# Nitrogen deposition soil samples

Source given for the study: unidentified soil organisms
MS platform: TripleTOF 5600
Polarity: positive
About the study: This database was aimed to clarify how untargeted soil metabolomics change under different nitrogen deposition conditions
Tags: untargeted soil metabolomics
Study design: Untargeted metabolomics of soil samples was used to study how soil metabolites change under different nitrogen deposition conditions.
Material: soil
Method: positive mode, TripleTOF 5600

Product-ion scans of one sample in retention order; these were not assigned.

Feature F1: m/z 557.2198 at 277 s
MZ	relative abundance
557.2153	999
471.1727	67
453.1572	39
385.1388	91
367.1483	260
299.1099	117
281.1021	180
213.0723	85
195.0604	77

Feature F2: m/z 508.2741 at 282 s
MZ	relative abundance
508.2718	999
463.2317	67
463.2043	67
449.1497	22
377.1828	70
291.1540	53
205.1034	111
157.1051	13
155.0735	58
119.0717	22
87.0435	19
69.0361	111
46.0684	233

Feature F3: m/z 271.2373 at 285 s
MZ	relative abundance
226.1823	500
226.1727	154
209.1523	999
173.1339	673
165.0684	131
149.1362	250
119.0424	112
111.0785	162
107.0846	212
105.0668	157
95.0846	225
95.0469	100
93.0675	99
91.0540	464
81.0736	484
79.0586	45
79.0524	91
69.0753	43
46.0684	969

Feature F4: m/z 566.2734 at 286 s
MZ	relative abundance
549.2587	318
549.2320	127
549.2098	85
489.2248	999
425.2159	112
355.1128	68
353.1419	102
323.0856	65
247.1284	57
243.1025	578
243.0890	113
229.1230	424
211.1155	171
193.1028	50
191.0708	100
185.0894	184
183.1269	49
183.1116	49
177.0533	120
143.0880	43
119.0879	59
105.0651	37
69.0377	45

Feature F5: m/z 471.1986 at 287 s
MZ	relative abundance
454.1797	242
369.1380	164
358.2230	592
342.1971	999
339.1104	52
301.1463	49
235.1201	44
221.1072	169
215.0708	313
187.0797	78
151.0401	70
107.0476	59

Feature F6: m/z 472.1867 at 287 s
MZ	relative abundance
472.1889	999
454.1779	915
436.1715	285
384.1049	319
384.0850	62
356.1112	139
328.1117	95
272.0353	69
264.1287	34
260.0443	34
194.1209	29
137.0954	37

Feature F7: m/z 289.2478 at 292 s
MZ	relative abundance
226.1801	999
208.1696	389
188.9167	171
180.1630	223
163.1478	53
158.9010	105
119.0907	181
101.9512	84
67.0600	170
55.0592	31
46.0690	310

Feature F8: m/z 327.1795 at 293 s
MZ	relative abundance
327.1747	999
98.9838	403
91.0537	38
79.0530	18
77.0422	70

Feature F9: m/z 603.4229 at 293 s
MZ	relative abundance
439.3617	999
421.3516	326
421.3406	544
147.1116	321
109.1077	415
105.0744	54
95.0875	52

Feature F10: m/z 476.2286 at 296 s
MZ	relative abundance
441.2285	56
441.2045	112
441.1800	502
357.1318	50
339.1367	98
339.1209	196
339.1132	98
321.1108	190
307.1035	999
307.0881	396
289.0856	136
215.0672	858
189.0855	37
179.0739	587
177.0588	106
175.0777	106
161.0611	118
147.0468	290
137.0601	140
119.0540	87

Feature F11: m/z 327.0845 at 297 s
MZ	relative abundance
327.0807	999
312.0674	88
311.0519	39
294.0533	133
294.0447	71
293.0259	38
281.0475	153
275.2079	18
267.0679	18
266.0560	90
265.0535	36
264.1904	18
251.0414	26
233.0324	55
215.0396	24
215.0240	45
194.1257	23
194.0214	23
191.0395	38
181.0113	119
180.0099	119
174.9934	22
166.0370	14
153.0672	55
152.0642	116
139.0575	20
125.0944	19
109.1048	29
105.0699	23
98.9851	436
95.0892	22
93.0705	24
85.0649	20
77.0392	19
46.0703	15

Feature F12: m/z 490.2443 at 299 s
MZ	relative abundance
473.1539	723
472.2664	289
353.1452	125
353.1340	999
219.0631	295
187.0700	364
137.0578	78
99.0435	66
67.0581	54

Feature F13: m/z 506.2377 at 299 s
MZ	relative abundance
506.2433	394
471.2526	999
471.2034	285
453.2769	373
453.2559	187
435.2589	274
337.1100	925
337.0962	121
309.1712	154
263.1254	213
207.0651	757
179.0728	821
161.0563	56
136.0509	51
135.0766	102
130.0380	50
105.0737	90

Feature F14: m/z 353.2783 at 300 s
MZ	relative abundance
353.2836	999
205.0688	609
155.0211	397
135.0793	556
121.0705	117
119.0878	116
95.0891	414
95.0524	207
93.0723	308
81.0702	144
74.1028	366
67.0564	348
46.0689	216

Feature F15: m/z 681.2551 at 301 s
MZ	relative abundance
663.2196	227
294.1487	76
293.1454	113
249.0718	156
245.0863	34
209.0781	271
193.0849	214
192.0797	183
179.0711	221
179.0620	88
161.0605	196
147.0441	999

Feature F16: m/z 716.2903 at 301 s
MZ	relative abundance
645.3722	88
417.1455	213
294.1632	60
293.1503	89
210.0890	50
209.0789	227
193.0867	181
192.0794	121
191.0775	72
179.0699	999
178.0610	116
177.0531	440
161.0676	99
147.0444	926
143.0853	62
85.0648	64

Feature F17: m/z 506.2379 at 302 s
MZ	relative abundance
471.2856	379
453.2764	114
387.1438	79
369.1432	103
369.1258	258
337.1060	999
263.1234	65
221.1143	60
207.0666	512
205.1295	77
205.0861	58
195.0369	38
191.0756	56
187.0777	37
179.0698	333
177.0614	36
162.0724	103
151.0788	140
149.0577	49
148.0512	147
147.0465	81
137.0619	79
136.0508	63
135.0784	109
55.0555	40

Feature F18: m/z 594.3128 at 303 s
MZ	relative abundance
291.1461	513
241.1026	934
155.0720	621
147.1176	243
69.0377	999
46.0708	748

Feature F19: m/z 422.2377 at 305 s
MZ	relative abundance
387.1816	331
329.2356	305
269.1900	138
205.1569	121
201.1067	358
195.0341	999
183.1010	569
169.0830	438
146.0694	102
134.0697	97
119.0879	275
116.9710	182
115.0736	542
101.0599	846
87.0447	314
83.0502	729
69.0338	909

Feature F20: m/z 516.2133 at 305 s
MZ	relative abundance
516.2162	999
499.2086	47
498.2046	597
480.1864	41
428.1248	286
400.1346	97
328.1193	29

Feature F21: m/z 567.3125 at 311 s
MZ	relative abundance
567.3126	999
549.7881	174
369.1345	190
72.0808	63

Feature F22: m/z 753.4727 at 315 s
MZ	relative abundance
457.3714	52
439.3630	999
421.3425	251
237.1637	75
155.0687	91

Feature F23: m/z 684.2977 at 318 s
MZ	relative abundance
547.2095	212
547.1917	239
517.1877	52
429.1023	282
355.0776	171
353.1400	999
325.1452	164
281.0568	76
177.0573	406
145.0302	232

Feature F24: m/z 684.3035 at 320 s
MZ	relative abundance
657.2984	50
547.2059	91
547.1844	136
547.1629	91
517.1857	177
455.2045	621
429.1127	121
429.0857	161
355.0699	220
353.1543	255
353.1358	999
341.0121	591
336.2432	71
293.1182	100
267.0032	127
259.2102	188
221.0838	173
177.0546	349
177.0416	77

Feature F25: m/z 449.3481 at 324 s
MZ	relative abundance
449.3506	407
388.1870	142
376.2552	999
328.1831	87
268.1239	157
239.0324	111
129.0574	82
122.0720	292
121.0630	119
106.0722	136
105.0694	319
74.0975	801

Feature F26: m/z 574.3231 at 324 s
MZ	relative abundance
574.3195	999
565.8077	327
552.8159	77
346.1785	41
105.0716	34
86.0991	31
72.0808	28

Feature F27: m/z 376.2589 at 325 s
MZ	relative abundance
376.2549	999
358.2447	18
302.1839	266
293.1837	85
292.1985	121
275.1765	99
260.1517	11
219.1118	22
218.1293	31
210.1097	8
209.1269	91
208.1466	28
191.1151	20
126.0541	25
125.0693	21
57.0711	41

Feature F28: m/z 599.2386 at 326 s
MZ	relative abundance
497.1523	136
425.1320	157
419.1026	62
409.1704	216
406.6566	258
406.1559	999
377.0952	190
365.1008	35
365.0866	35
346.1233	918
305.0701	122
299.0372	32
286.0962	742
257.0335	98
245.0569	38
226.0664	419
213.0611	40
204.0572	70
195.1261	77
185.0156	91
166.0373	311
158.0514	31
153.0346	60
144.0232	80
136.9912	54
124.9921	65
106.0762	41
105.0705	433
98.9778	33

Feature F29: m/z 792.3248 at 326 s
MZ	relative abundance
406.2112	135
406.1534	99
405.2088	174
404.2087	50
389.1866	705
388.1834	999
387.1796	578
370.1735	31
346.1241	56
286.0948	43
281.1033	31
268.1282	62
267.1226	102
147.0658	40
122.0677	47
121.0648	109
106.0733	140
105.0701	338

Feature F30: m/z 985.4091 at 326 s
MZ	relative abundance
599.7450	295
599.2554	459
599.2401	74
599.2244	387
406.6553	213
406.1561	999
389.1825	149
388.1757	400
387.1682	163
377.0929	58
346.1219	307
286.0944	127
281.1044	177
268.1196	49
267.1325	148
147.0653	73
129.0522	68
122.0714	92
121.0651	166
111.0443	48
106.0704	78
105.0706	361

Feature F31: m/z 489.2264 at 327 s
MZ	relative abundance
489.2213	68
369.1650	31
249.1090	120
121.0618	37
119.0482	130
105.0690	999
103.0548	43
77.0397	30

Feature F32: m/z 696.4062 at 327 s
MZ	relative abundance
410.1711	122
310.2396	781
309.2047	53
293.2165	120
292.2259	999
291.2829	68
281.0876	33
275.2000	396
274.2084	33
257.1861	48
191.1138	55
173.1310	66
163.1144	51
119.0501	44
105.0701	173

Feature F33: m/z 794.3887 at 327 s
MZ	relative abundance
409.1634	999
408.1541	31
407.2128	31
407.1573	31
406.2076	116
404.2053	61
391.1941	42
390.1931	77
390.1757	42
389.1841	143
388.1871	205
387.1782	172
369.1779	41
267.1259	59
121.0657	61
105.0692	114

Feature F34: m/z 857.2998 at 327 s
MZ	relative abundance
811.2942	149
471.1334	999
425.1288	212

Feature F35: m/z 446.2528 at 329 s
MZ	relative abundance
446.2484	511
428.2843	52
387.1754	478
267.1249	163
263.0877	81
129.0538	226
121.0638	416
105.0696	977
93.0690	84
79.0576	55
77.0368	33
69.0340	36
60.0833	999

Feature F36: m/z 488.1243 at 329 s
MZ	relative abundance
488.1190	999
425.1211	186
368.0710	262
360.2285	24
321.0492	33
305.0613	33
263.0637	10
262.0944	40
248.0137	20
248.0013	24
245.0433	58
219.0352	37
217.0569	27
215.0445	32
215.0325	36
187.0423	26
185.0140	25
185.0072	63
152.9830	46
147.0803	23
124.9914	108
121.0660	41
119.0841	41
106.0710	13
105.0809	19
105.0693	57
102.1283	325
101.1195	19
100.1094	19
98.9752	56

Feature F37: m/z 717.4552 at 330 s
MZ	relative abundance
405.2094	86
404.2078	264
388.1880	451
387.1805	999
373.1934	35
332.2182	45
314.2683	119
296.2596	399
296.2351	32
295.2453	95
281.1022	72
279.2310	31
278.2558	87
267.1257	210
147.0649	41
121.0644	134
105.0707	430

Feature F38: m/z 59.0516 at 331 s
MZ	relative abundance
59.0502	61
54.0130	48
43.0204	999
42.0175	49
41.0408	109

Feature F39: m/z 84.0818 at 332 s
MZ	relative abundance
43.0578	242
42.0376	999
41.0423	258

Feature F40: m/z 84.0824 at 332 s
MZ	relative abundance
43.0582	185
42.0377	999
41.9161	36
41.0510	37
41.0431	114
